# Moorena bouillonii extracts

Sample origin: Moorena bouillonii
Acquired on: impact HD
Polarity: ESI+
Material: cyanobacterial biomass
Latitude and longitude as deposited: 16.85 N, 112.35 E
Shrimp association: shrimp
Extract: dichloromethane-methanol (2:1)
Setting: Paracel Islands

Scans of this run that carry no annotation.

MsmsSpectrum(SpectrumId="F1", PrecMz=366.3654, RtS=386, masses=[284.2828,285.2863,366.3649], heights=[100,19,29])

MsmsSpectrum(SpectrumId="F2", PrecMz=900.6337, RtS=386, masses=[142.0980,156.1164,210.1316,211.1363,224.1486,225.1514,239.0735,248.1107,249.1171,262.1288,326.1855,362.1869,363.1881,366.1832,385.2642,419.2472,479.2687,480.2719,489.2927,510.3890,519.3326,602.3781,603.3823,604.3693,616.3942,617.3943,618.3708,619.3758,620.3780,621.3934,660.4445,759.5129,760.5159,897.6104,898.6183,900.6334], heights=[1,1,8,2,9,2,1,3,1,1,1,3,1,4,1,1,4,1,3,1,1,9,4,1,1,1,2,1,1,1,1,1,1,2,4,100])

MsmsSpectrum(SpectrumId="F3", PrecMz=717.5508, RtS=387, masses=[210.1335,224.1477,717.5508], heights=[1,1,100])

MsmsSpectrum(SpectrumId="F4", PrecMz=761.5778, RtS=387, masses=[156.1154,210.1310,224.1476,431.1099,759.5158,761.5768], heights=[1,3,2,1,1,100])

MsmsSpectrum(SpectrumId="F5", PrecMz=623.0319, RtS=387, masses=[269.9234,289.9313,329.9482,331.9445,351.9519,353.9473,373.9574,393.9641,395.9600,413.9713,415.9665,427.1976,455.1936,455.9830,457.9785,475.9907,477.9859,479.2676,511.2574,540.0038,541.0064,558.0151,623.0311], heights=[4,6,4,10,7,4,3,17,3,11,12,6,5,15,5,17,30,5,5,82,10,26,100])

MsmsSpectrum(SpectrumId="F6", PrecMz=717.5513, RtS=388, masses=[717.4270,717.5505], heights=[1,100])

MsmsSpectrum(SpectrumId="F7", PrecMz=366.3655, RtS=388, masses=[284.2826,285.2861,366.3651], heights=[100,17,25])

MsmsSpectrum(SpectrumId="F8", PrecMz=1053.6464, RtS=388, masses=[210.1310,224.1480,225.1517,248.1113,362.1866,438.2685,489.2899,490.2941,602.3773,603.3813,604.3842,620.3880,1017.6683,1018.6718,1019.6699,1020.6708,1051.7031,1053.6456], heights=[2,6,1,2,1,1,2,1,6,2,1,1,6,3,3,1,1,100])

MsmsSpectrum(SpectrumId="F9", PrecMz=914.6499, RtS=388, masses=[142.1000,156.1165,210.1317,211.1351,224.1481,225.1508,239.0716,262.1283,263.1328,312.1707,352.1637,353.1686,362.1830,376.2019,377.2050,474.2930,479.2693,480.2735,489.2906,490.2977,602.3808,616.3939,617.3996,618.3860,632.3904,633.4002,634.4077,674.4629,759.5164,787.5534,788.5598,910.6217,911.6264,912.6322,914.6495], heights=[1,1,12,2,6,1,1,5,1,1,2,1,1,2,1,1,4,1,4,1,1,11,4,1,2,1,1,1,1,1,1,1,3,10,100])

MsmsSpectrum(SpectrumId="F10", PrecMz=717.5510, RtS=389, masses=[715.4105,717.5502], heights=[1,100])

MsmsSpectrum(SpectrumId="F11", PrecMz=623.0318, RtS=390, masses=[289.9314,331.9437,351.9511,353.9471,371.1339,393.9636,399.1292,413.9720,415.9663,423.2029,427.1983,455.1934,455.9833,456.1965,457.9779,475.9898,477.9854,478.9854,479.2672,483.2615,511.2582,512.2599,513.2733,535.3305,540.0043,541.0066,558.0148,567.3215,569.3366,623.0316], heights=[6,11,6,4,6,17,5,11,11,4,14,10,16,3,5,18,30,4,14,4,14,4,7,4,80,9,27,6,9,100])

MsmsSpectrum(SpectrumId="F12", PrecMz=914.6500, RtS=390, masses=[100.0833,156.1161,210.1316,211.1355,212.1404,224.1473,225.1515,232.1161,239.0753,262.1285,263.1313,312.1706,352.1655,353.1710,362.1868,376.2044,377.2032,405.2653,474.2947,479.2684,489.2885,490.2924,602.3769,616.3937,617.3926,618.3940,632.3870,634.4006,759.5127,787.5480,788.5485,885.5574,910.6184,911.6213,912.6342,914.6507], heights=[1,2,14,2,1,7,1,1,1,6,1,1,2,1,1,3,1,1,1,2,4,1,1,12,4,1,1,1,1,1,1,1,2,5,10,100])

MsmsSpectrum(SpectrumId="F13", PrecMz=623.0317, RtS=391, masses=[133.0619,269.9239,289.9313,331.9450,351.9517,371.1335,393.9647,399.1303,413.9713,415.9665,423.2026,427.1984,428.2010,455.1933,455.9832,456.1968,457.9795,475.9890,477.9859,479.2671,480.2719,483.2616,511.2584,512.2623,513.2734,535.3318,540.0042,541.0073,558.0151,567.3217,569.3380,570.3416,623.0317], heights=[4,4,5,9,7,11,16,6,10,11,8,27,5,14,15,4,5,16,32,25,6,8,15,5,10,7,81,9,25,6,15,4,100])

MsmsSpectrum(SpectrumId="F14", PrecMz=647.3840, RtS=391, masses=[228.1325,246.1460,275.1048,355.1337,373.1448,425.2157,441.2127,479.2633,521.2394,561.3094,562.3129,563.3159,629.3735,630.3782,631.3825,645.3687,645.4727,647.3840], heights=[9,3,4,4,8,5,4,4,6,100,37,7,29,15,3,33,5,28])

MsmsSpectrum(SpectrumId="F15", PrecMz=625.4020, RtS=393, masses=[393.9641,427.1986,455.1938,475.9899,477.9861,479.2673,480.2717,511.2578,513.2729,540.0045,558.0156,569.3383,622.0292,623.0324], heights=[3,7,4,3,6,8,3,4,4,12,4,4,100,26])

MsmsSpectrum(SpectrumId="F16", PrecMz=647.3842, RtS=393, masses=[228.1326,275.1058,355.1357,357.0596,373.1459,425.2144,441.2159,479.2660,521.2406,561.3090,562.3127,563.3148,602.3849,629.3731,630.3773,631.3827,645.3673,645.4711,647.3828], heights=[13,5,3,4,9,4,3,7,5,100,38,7,3,37,18,4,24,6,32])

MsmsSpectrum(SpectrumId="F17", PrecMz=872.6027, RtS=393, masses=[142.0980,156.1158,210.1321,224.1483,225.1531,340.2435,355.2479,362.1844,377.2235,489.2958,491.2972,492.2995,493.3013,496.3736,602.3782,618.3760,619.3798,620.3821,632.3947,731.4832,732.4857,733.4897,870.6213,872.6032], heights=[1,1,3,9,1,1,2,1,3,1,9,2,1,1,1,25,9,2,1,7,3,1,7,100])

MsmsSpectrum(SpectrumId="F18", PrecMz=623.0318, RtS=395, masses=[89.0289,133.0610,177.0920,289.9326,327.1914,331.9437,351.9513,383.1701,393.9642,395.9606,413.9709,415.9679,427.1983,455.9827,457.9792,475.9891,477.9860,479.2675,495.2634,535.3311,540.0043,541.0074,551.3275,558.0148,591.3950,623.0316], heights=[7,12,5,5,6,8,6,4,18,4,10,10,5,15,4,17,29,11,5,11,78,9,5,24,4,100])

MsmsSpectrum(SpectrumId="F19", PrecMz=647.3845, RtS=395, masses=[124.0614,228.1329,229.1377,237.0645,238.0650,239.0625,246.1443,275.1034,286.9947,299.0512,301.0476,355.0605,356.0627,357.0595,358.0560,361.0172,373.1466,425.2159,441.2125,479.2657,480.2709,494.2863,521.2418,526.2820,561.3090,562.3137,563.3161,602.3852,629.3737,630.3766,631.3791,634.3739,644.3581,645.3630,645.4739,647.3835], heights=[6,30,4,16,9,11,6,7,5,7,7,9,10,21,8,6,12,7,8,19,8,4,6,6,100,39,10,9,62,33,8,6,7,7,15,42])

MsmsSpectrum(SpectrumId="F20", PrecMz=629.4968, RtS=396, masses=[133.0762,480.2715,536.3361,629.4965], heights=[1,1,1,100])

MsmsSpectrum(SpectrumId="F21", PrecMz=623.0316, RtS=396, masses=[89.0291,133.0617,177.0920,289.9308,327.1916,331.9451,351.9514,353.9462,383.1688,393.9636,413.9708,415.9675,455.9831,457.9803,475.9903,477.9855,479.2684,495.2640,535.3318,540.0037,541.0074,551.3276,558.0147,623.0316], heights=[5,12,6,6,7,9,7,4,4,17,10,9,13,4,16,28,6,5,9,76,10,4,24,100])

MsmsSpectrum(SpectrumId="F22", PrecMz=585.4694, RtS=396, masses=[224.1489,413.2196,414.2206,445.3097,469.2826,470.2838,525.3480,547.3287,548.3332,558.0153,585.4695], heights=[1,3,1,1,2,1,1,10,2,1,100])

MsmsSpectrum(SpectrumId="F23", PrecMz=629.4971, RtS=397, masses=[629.3740,629.4966], heights=[13,100])

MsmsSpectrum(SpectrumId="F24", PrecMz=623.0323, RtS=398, masses=[89.0286,133.0612,177.0913,269.9234,287.9358,289.9321,290.9162,291.9282,327.1913,331.9447,351.9520,393.9639,395.9594,413.9703,415.9662,455.9840,457.9798,475.9901,477.9856,540.0041,541.0082,558.0144,623.0316], heights=[8,14,6,4,4,4,4,4,8,10,7,18,4,12,12,17,5,17,34,82,10,26,100])

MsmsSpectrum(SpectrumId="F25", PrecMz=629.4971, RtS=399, masses=[86.0652,210.1305,298.1526,629.4965], heights=[1,1,1,100])

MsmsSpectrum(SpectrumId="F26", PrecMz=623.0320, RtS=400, masses=[289.9318,331.9442,351.9520,353.9480,393.9636,413.9712,415.9659,455.9840,457.9786,475.9893,477.9851,540.0044,541.0076,558.0155,623.0321], heights=[5,9,6,4,17,11,11,14,5,17,30,83,9,26,100])

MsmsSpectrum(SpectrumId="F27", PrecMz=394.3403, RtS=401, masses=[134.0719,135.0749,322.2431,323.2500,324.2550,394.3403], heights=[12,1,2,3,1,100])

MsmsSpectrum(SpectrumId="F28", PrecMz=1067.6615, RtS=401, masses=[210.1315,211.1366,224.1468,262.1281,376.2029,385.2610,438.2707,474.2888,489.2908,490.2946,616.3943,617.3976,634.4034,1031.6841,1032.6892,1033.6874,1034.6852,1067.6611], heights=[5,1,1,2,1,1,1,1,3,1,6,2,1,5,2,2,1,100])

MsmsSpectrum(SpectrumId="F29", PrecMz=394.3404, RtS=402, masses=[134.0717,135.0748,322.2437,323.2498,324.2531,394.3402], heights=[14,1,3,3,1,100])

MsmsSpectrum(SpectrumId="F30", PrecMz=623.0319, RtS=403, masses=[125.9664,289.9319,331.9443,351.9510,353.9480,393.9645,413.9711,415.9666,455.9826,457.9780,475.9896,477.9859,540.0044,541.0049,558.0145,623.0315], heights=[4,4,9,6,4,18,10,11,15,5,18,30,82,9,27,100])

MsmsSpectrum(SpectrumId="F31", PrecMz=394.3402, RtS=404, masses=[134.0716,135.0751,322.2427,323.2502,324.2537,394.3403], heights=[15,1,3,3,1,100])

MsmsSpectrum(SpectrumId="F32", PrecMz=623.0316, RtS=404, masses=[289.9308,331.9443,351.9514,353.9472,373.9564,393.9638,413.9718,415.9653,455.9830,457.9801,475.9903,477.9857,478.9843,540.0043,541.0054,558.0157,623.0319], heights=[6,9,6,4,4,19,10,13,15,5,17,31,4,80,9,27,100])

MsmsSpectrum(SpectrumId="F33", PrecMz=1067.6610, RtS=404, masses=[210.1317,211.1358,224.1481,262.1279,362.1883,376.2011,438.2707,474.2870,489.2910,490.2944,616.3932,617.3960,634.4099,1031.6812,1032.6888,1033.6855,1034.6896,1067.6611], heights=[4,1,1,3,1,1,1,1,3,1,6,2,1,5,3,2,1,100])

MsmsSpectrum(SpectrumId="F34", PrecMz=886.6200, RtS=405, masses=[142.0996,156.1163,210.1313,224.1488,225.0580,232.1162,248.1122,312.1704,352.1622,355.2530,362.1870,377.2248,477.2755,479.2763,489.2897,491.2950,518.3553,588.3627,589.3626,602.3770,603.3770,604.3824,605.3875,606.3942,616.3927,618.3713,632.3892,633.3922,634.3678,635.3762,731.4845,732.4872,733.4944,883.6522,884.6498,886.6197], heights=[1,1,17,9,1,1,2,1,2,1,2,4,3,1,3,3,1,3,1,6,1,5,2,1,2,1,22,8,4,2,6,3,1,33,32,100])

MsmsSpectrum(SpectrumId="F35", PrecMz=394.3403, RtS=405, masses=[134.0717,135.0750,322.2424,323.2503,324.2541,394.3402], heights=[15,1,3,3,1,100])

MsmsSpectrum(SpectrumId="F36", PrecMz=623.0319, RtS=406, masses=[125.9660,289.9316,331.9445,351.9510,353.9465,393.9637,413.9701,415.9667,455.9829,457.9808,475.9895,477.9856,540.0040,541.0081,558.0150,623.0314], heights=[4,4,7,6,4,16,10,10,14,5,16,28,72,9,24,100])

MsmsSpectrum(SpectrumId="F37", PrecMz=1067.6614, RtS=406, masses=[210.1322,211.1337,224.1487,262.1276,263.1337,362.1870,438.2677,489.2907,594.4102,616.3919,617.3955,1031.6853,1032.6846,1033.6868,1034.6870,1067.6609], heights=[5,1,1,3,1,1,2,3,1,7,2,5,3,2,1,100])

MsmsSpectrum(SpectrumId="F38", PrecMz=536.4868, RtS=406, masses=[85.0696,89.0290,133.0607,134.0657,141.1396,151.0742,177.0920,195.1055,239.1335,240.1373,379.2966,427.2325,533.3824,534.3926,536.4860], heights=[9,44,84,4,6,6,20,12,100,10,11,4,5,4,3])

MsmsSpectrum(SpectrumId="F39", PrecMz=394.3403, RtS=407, masses=[134.0716,135.0750,322.2433,323.2500,324.2551,394.3404], heights=[16,2,3,4,1,100])

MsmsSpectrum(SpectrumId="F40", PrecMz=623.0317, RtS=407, masses=[289.9316,331.9444,351.9510,393.9639,413.9713,415.9672,455.9822,457.9787,475.9889,477.9855,540.0040,541.0060,558.0148,623.0313], heights=[5,8,6,16,12,11,15,5,17,31,83,10,27,100])
